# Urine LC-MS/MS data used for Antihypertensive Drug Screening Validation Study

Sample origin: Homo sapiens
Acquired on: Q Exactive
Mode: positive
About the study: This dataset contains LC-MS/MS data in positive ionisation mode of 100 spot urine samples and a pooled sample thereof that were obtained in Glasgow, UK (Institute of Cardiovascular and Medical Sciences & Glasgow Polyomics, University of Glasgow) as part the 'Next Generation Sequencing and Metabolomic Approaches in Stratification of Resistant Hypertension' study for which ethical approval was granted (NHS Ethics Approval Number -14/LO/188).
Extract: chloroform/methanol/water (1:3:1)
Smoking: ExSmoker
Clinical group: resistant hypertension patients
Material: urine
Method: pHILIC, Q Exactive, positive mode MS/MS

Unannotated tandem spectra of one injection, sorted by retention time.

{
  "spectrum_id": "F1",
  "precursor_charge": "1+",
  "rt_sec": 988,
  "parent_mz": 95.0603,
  "peakList": [[53.9977,8359],[54.0342,3784],[56.9586,469],[68.0496,918],[95.0599,9999]]
}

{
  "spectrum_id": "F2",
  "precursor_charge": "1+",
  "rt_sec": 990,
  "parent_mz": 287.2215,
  "peakList": [[53.0023,313],[55.0543,1207],[69.0701,9672],[111.1165,9999],[278.8439,369]]
}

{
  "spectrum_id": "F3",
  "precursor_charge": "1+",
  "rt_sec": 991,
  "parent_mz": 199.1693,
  "peakList": [[53.0024,865],[55.0544,1637],[69.0700,9999],[111.1164,6074]]
}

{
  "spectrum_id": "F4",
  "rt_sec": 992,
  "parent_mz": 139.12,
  "peakList": [[56.9652,9999],[70.0649,463],[98.0970,425],[111.0920,1170],[139.1232,5136]]
}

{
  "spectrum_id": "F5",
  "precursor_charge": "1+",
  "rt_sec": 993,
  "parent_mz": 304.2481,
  "peakList": [[53.0024,570],[55.0544,1231],[69.0701,7406],[111.1164,9999],[199.1684,951]]
}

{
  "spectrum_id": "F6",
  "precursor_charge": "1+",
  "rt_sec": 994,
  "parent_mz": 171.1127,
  "peakList": [[55.0547,992],[57.0574,840],[72.0446,2549],[72.0805,307],[83.0858,410],[84.0810,1095],[89.0706,1423],[108.0805,1246],[111.0920,1132],[125.1076,9999],[171.1132,7651]]
}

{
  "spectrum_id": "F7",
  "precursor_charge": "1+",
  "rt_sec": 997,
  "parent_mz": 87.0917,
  "peakList": [[53.0390,1083],[58.0651,719],[70.0651,9999],[87.0920,1615]]
}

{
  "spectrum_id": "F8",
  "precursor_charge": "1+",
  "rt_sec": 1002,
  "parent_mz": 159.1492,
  "peakList": [[55.0544,3122],[60.0810,1478],[72.0445,945],[83.0492,9999],[86.0960,362],[100.0754,6547],[159.1496,2990]]
}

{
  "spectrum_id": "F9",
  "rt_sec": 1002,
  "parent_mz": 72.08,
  "peakList": [[55.0548,3322],[56.0498,158],[57.0574,1737],[72.0810,9999]]
}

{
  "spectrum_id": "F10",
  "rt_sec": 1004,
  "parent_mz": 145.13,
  "peakList": [[62.9293,9950],[86.0969,668],[103.9554,651],[121.9667,9999],[128.1073,344]]
}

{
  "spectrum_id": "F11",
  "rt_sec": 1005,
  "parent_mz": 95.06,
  "peakList": [[53.9978,6596],[54.0342,2859],[68.0497,1308],[95.0601,9999]]
}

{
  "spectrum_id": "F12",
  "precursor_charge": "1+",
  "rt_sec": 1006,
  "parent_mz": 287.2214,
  "peakList": [[53.0023,392],[55.0547,1755],[69.0699,9999],[111.1164,8969]]
}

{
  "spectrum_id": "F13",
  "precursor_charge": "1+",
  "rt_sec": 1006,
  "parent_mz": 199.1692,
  "peakList": [[53.0024,916],[55.0547,1666],[69.0699,9999],[111.1162,6655]]
}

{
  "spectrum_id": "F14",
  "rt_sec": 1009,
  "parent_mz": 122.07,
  "peakList": [[80.0491,1168],[92.0497,822],[107.0731,9999],[122.0715,3481]]
}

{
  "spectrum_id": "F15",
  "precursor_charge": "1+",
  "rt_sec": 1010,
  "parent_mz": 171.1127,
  "peakList": [[55.0547,933],[57.0578,934],[72.0447,2651],[72.0810,365],[84.0802,882],[89.0707,1352],[108.0805,896],[111.0920,501],[113.1069,350],[125.1076,9999],[171.1132,7787]]
}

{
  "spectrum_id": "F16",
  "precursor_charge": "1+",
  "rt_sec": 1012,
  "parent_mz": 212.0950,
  "peakList": [[53.0023,199],[58.0653,1637],[59.0496,314],[70.0649,103],[72.0806,1127],[88.0755,388],[90.0914,965],[123.0110,1258],[141.0210,75],[168.0681,453],[212.0959,9999]]
}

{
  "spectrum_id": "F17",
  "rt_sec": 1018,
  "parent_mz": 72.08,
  "peakList": [[55.0547,3059],[56.0498,179],[57.0578,1915],[72.0810,9999]]
}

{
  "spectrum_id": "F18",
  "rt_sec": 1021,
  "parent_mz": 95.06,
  "peakList": [[53.9977,6825],[54.0342,2605],[68.0496,1256],[85.9439,476],[95.0600,9999]]
}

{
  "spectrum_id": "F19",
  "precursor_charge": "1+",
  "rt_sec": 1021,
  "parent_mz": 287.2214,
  "peakList": [[53.0023,410],[55.0547,2043],[69.0700,9999],[83.0858,447],[111.1173,9032],[155.1150,336],[199.1873,410],[246.9678,399],[274.2378,403]]
}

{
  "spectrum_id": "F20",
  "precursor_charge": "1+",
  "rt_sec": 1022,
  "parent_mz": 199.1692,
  "peakList": [[53.0024,1103],[55.0544,1666],[69.0701,9999],[83.0851,555],[111.1165,7118]]
}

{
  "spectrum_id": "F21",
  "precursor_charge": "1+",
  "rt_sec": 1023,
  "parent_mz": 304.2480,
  "peakList": [[53.0026,466],[55.0543,991],[69.0700,6967],[111.1164,9999],[199.1685,1299]]
}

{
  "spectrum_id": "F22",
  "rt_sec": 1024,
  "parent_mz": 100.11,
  "peakList": [[55.0543,2951],[56.0498,332],[72.0810,1932],[83.0858,1564],[100.1124,9999]]
}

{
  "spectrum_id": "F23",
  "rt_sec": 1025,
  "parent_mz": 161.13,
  "peakList": [[72.0811,9999],[84.0810,8227],[130.0868,746],[144.1024,3020],[161.1277,668]]
}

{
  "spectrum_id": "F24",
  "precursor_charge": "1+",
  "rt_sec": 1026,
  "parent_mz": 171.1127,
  "peakList": [[55.0547,945],[57.0574,1302],[72.0445,2910],[83.0858,460],[84.0810,1081],[89.0707,1266],[100.1116,327],[108.0805,1221],[111.0920,1410],[113.1081,389],[125.1076,9999],[171.1131,8534]]
}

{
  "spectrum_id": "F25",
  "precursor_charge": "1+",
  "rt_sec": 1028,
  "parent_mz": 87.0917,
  "peakList": [[53.0390,1468],[58.0655,685],[70.0650,9999],[87.0920,1405]]
}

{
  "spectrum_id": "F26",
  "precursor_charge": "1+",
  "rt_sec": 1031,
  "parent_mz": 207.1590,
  "peakList": [[55.0547,1143],[57.0700,2446],[61.9222,649],[89.0596,9999],[101.0964,773],[110.0762,629],[133.0859,1053],[165.1131,697],[188.1766,716]]
}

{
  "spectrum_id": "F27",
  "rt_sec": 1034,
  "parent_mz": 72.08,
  "peakList": [[55.0547,3835],[56.0498,234],[57.0574,1783],[72.0810,9999]]
}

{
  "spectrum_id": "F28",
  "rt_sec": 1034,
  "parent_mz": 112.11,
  "peakList": [[58.0656,1367],[68.0497,366],[95.0601,9999],[112.1117,1252]]
}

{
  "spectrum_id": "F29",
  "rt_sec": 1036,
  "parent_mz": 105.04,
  "peakList": [[53.0389,779],[60.0810,5478],[61.0842,9999]]
}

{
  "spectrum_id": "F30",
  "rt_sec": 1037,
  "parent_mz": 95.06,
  "peakList": [[53.9978,8134],[54.0342,2502],[68.0497,1203],[85.9424,565],[95.0602,9999]]
}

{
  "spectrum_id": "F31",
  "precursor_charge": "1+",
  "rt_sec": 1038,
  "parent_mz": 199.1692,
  "peakList": [[53.0027,900],[55.0547,1445],[69.0699,9999],[111.1172,5585]]
}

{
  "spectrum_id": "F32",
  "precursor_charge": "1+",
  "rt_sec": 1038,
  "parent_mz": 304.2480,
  "peakList": [[53.0025,748],[55.0544,1280],[69.0701,8114],[83.0851,302],[111.1165,9999],[199.1683,1028]]
}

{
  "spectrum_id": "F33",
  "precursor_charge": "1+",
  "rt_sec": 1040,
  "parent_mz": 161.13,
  "peakList": [[72.0805,9999],[84.0810,4907],[144.1015,1970]]
}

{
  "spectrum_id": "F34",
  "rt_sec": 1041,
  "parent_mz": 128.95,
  "peakList": [[52.0374,514],[62.9820,4082],[84.0803,508],[88.0754,2357],[127.0560,602],[128.9538,9999]]
}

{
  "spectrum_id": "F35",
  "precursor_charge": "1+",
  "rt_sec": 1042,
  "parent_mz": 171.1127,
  "peakList": [[55.0543,853],[57.0574,862],[72.0444,2114],[84.0810,958],[89.0707,1124],[108.0805,1096],[111.0920,1123],[125.1076,9999],[171.1135,7280]]
}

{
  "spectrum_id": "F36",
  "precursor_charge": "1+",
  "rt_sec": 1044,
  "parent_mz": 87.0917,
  "peakList": [[53.0390,1186],[58.0651,593],[70.0650,9999],[87.0919,1368]]
}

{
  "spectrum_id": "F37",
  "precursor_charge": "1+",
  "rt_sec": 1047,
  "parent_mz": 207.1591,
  "peakList": [[55.0547,903],[57.0700,3437],[59.0494,492],[75.9741,609],[89.0595,9999],[101.0964,950],[102.0117,577],[124.0880,671],[133.0859,806],[151.0959,1393]]
}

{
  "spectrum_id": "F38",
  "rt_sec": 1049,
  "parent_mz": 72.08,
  "peakList": [[53.0389,132],[55.0547,3466],[57.0574,1981],[68.7369,109],[72.0810,9999]]
}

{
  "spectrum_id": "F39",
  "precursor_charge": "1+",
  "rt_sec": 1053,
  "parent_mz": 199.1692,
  "peakList": [[53.0027,1090],[55.0547,1470],[69.0700,9999],[83.0851,578],[111.1164,6825]]
}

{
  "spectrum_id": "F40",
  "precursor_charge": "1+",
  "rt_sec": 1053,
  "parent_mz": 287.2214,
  "peakList": [[53.0023,592],[55.0543,1482],[69.0701,9999],[111.1165,9247],[113.9572,310],[167.0251,335],[263.3322,329]]
}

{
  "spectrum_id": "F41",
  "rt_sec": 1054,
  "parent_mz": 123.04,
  "peakList": [[54.0602,408],[80.0491,1197],[82.0477,721],[83.9685,537],[93.0530,653],[100.0242,935],[107.0730,811],[108.0763,9999],[118.0349,892]]
}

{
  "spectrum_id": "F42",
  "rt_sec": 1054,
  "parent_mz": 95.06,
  "peakList": [[53.9977,8100],[54.0342,2895],[68.0497,1133],[95.0601,9999]]
}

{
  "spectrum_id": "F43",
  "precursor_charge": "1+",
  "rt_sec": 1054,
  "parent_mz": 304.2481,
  "peakList": [[53.0028,709],[55.0547,1350],[69.0699,7948],[111.1163,9999],[199.1680,1256]]
}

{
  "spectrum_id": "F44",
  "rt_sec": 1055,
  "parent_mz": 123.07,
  "peakList": [[80.0491,1092],[100.0242,561],[108.0761,9999],[114.1062,475]]
}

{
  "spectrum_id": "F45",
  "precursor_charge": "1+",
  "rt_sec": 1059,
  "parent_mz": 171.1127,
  "peakList": [[55.0547,492],[57.0574,496],[72.0445,2037],[83.0851,304],[84.0810,500],[89.0707,1074],[100.1125,374],[108.0805,961],[111.0920,917],[125.1077,9999],[171.1133,7143]]
}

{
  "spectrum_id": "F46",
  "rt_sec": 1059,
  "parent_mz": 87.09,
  "peakList": [[53.0391,1102],[58.0655,639],[70.0651,9999],[87.0919,1637]]
}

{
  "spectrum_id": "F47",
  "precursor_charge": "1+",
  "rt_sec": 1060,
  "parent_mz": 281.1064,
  "peakList": [[109.0635,4943],[113.0295,1455],[121.0395,613],[126.0381,733],[138.0664,2035],[144.0473,9999],[172.0409,414]]
}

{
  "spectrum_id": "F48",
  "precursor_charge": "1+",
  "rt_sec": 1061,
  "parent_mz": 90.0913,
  "peakList": [[70.0651,1031],[72.0810,9999],[90.0912,5078]]
}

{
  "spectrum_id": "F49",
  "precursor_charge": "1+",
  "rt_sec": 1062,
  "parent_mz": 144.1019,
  "peakList": [[53.0389,219],[67.0544,327],[72.0804,257],[79.0539,1594],[81.0697,4243],[98.0601,218],[109.0645,1970],[113.0294,1514],[126.0365,593],[126.0916,1568],[127.0750,258],[144.1013,9999]]
}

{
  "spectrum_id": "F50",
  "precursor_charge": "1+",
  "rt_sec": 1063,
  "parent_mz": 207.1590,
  "peakList": [[55.0547,732],[57.0700,3027],[61.9652,606],[89.0596,9999],[101.0964,992],[133.0859,1354],[151.0959,1349]]
}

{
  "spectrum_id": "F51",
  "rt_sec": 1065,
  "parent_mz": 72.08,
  "peakList": [[53.0389,109],[55.0548,3315],[56.0498,188],[57.0578,1755],[72.0811,9999]]
}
